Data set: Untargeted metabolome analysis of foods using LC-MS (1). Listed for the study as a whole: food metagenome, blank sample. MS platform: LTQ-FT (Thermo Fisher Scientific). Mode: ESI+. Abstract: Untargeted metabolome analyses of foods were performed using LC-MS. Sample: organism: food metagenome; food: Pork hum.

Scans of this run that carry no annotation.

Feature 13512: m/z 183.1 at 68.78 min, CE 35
Mass & abundance \\
128.9 & 11.4 \\
146.9 & 48.3 \\
164.9 & 100.0 \\

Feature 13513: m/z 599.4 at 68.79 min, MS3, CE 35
Mass & abundance \\
175.3 & 7.9 \\
215.2 & 4.0 \\
229.4 & 5.7 \\
245.2 & 4.0 \\
246.9 & 4.1 \\
351.4 & 4.0 \\
363.2 & 6.3 \\
393.3 & 7.9 \\
405.3 & 18.0 \\
419.2 & 7.2 \\
423.4 & 44.7 \\
441.4 & 20.9 \\
457.2 & 4.9 \\
581.4 & 100.0 \\

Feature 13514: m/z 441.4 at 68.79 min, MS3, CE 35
Mass & abundance \\
138.9 & 5.2 \\
177.2 & 3.8 \\
201.4 & 4.7 \\
203.1 & 5.4 \\
217.4 & 6.5 \\
219.2 & 4.6 \\
231.0 & 5.8 \\
247.2 & 7.4 \\
257.1 & 3.8 \\
275.2 & 4.5 \\
287.3 & 6.0 \\
405.6 & 8.8 \\
411.7 & 9.0 \\
423.4 & 100.0 \\

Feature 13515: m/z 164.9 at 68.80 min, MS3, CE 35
Mass & abundance \\
69.1 & 3.4 \\
110.8 & 3.0 \\
129.0 & 19.8 \\
146.4 & 15.6 \\
147.0 & 100.0 \\

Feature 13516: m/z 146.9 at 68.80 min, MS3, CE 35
Mass & abundance \\
61.0 & 3.3 \\
68.9 & 100.0 \\
84.9 & 4.8 \\
110.9 & 40.5 \\
129.0 & 13.5 \\

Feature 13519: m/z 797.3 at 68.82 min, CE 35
Mass & abundance \\
365.3 & 3.7 \\
405.4 & 5.6 \\
423.4 & 35.5 \\
441.3 & 50.8 \\
581.4 & 17.2 \\
599.4 & 100.0 \\
617.0 & 17.5 \\

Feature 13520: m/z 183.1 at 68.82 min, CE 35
Mass & abundance \\
129.0 & 11.0 \\
146.8 & 45.9 \\
164.9 & 100.0 \\

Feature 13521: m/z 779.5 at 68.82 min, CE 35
Mass & abundance \\
267.2 & 4.0 \\
321.4 & 6.2 \\
351.3 & 2.3 \\
365.3 & 6.6 \\
385.2 & 2.3 \\
405.3 & 15.4 \\
423.4 & 67.3 \\
525.1 & 4.9 \\
581.3 & 100.0 \\
598.8 & 12.5 \\
599.5 & 29.3 \\
617.3 & 13.2 \\
749.4 & 5.6 \\

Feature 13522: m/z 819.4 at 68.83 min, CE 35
Mass & abundance \\
269.0 & 15.8 \\
281.1 & 8.7 \\
299.2 & 23.7 \\
343.0 & 25.8 \\
361.1 & 100.0 \\
379.4 & 6.4 \\
481.5 & 9.8 \\
621.6 & 2.6 \\
643.7 & 2.4 \\
657.5 & 19.6 \\
685.5 & 4.9 \\
727.4 & 2.7 \\
739.6 & 3.2 \\
773.6 & 2.8 \\

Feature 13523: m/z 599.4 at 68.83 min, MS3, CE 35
Mass & abundance \\
203.2 & 5.0 \\
215.0 & 7.2 \\
229.3 & 7.6 \\
247.1 & 7.9 \\
311.2 & 4.7 \\
323.4 & 5.8 \\
329.5 & 5.0 \\
351.2 & 10.4 \\
365.4 & 5.7 \\
381.4 & 7.8 \\
405.5 & 27.9 \\
423.5 & 54.6 \\
441.5 & 35.6 \\
581.4 & 100.0 \\

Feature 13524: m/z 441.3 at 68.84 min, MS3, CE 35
Mass & abundance \\
189.3 & 5.4 \\
205.1 & 10.8 \\
217.0 & 15.1 \\
219.3 & 8.6 \\
221.1 & 5.9 \\
229.2 & 12.1 \\
243.2 & 10.0 \\
259.3 & 5.4 \\
287.2 & 9.7 \\
301.0 & 10.5 \\
377.7 & 5.6 \\
383.5 & 8.8 \\
405.4 & 15.5 \\
423.4 & 100.0 \\

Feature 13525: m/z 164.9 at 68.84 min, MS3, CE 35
Mass & abundance \\
128.9 & 24.6 \\
146.9 & 100.0 \\
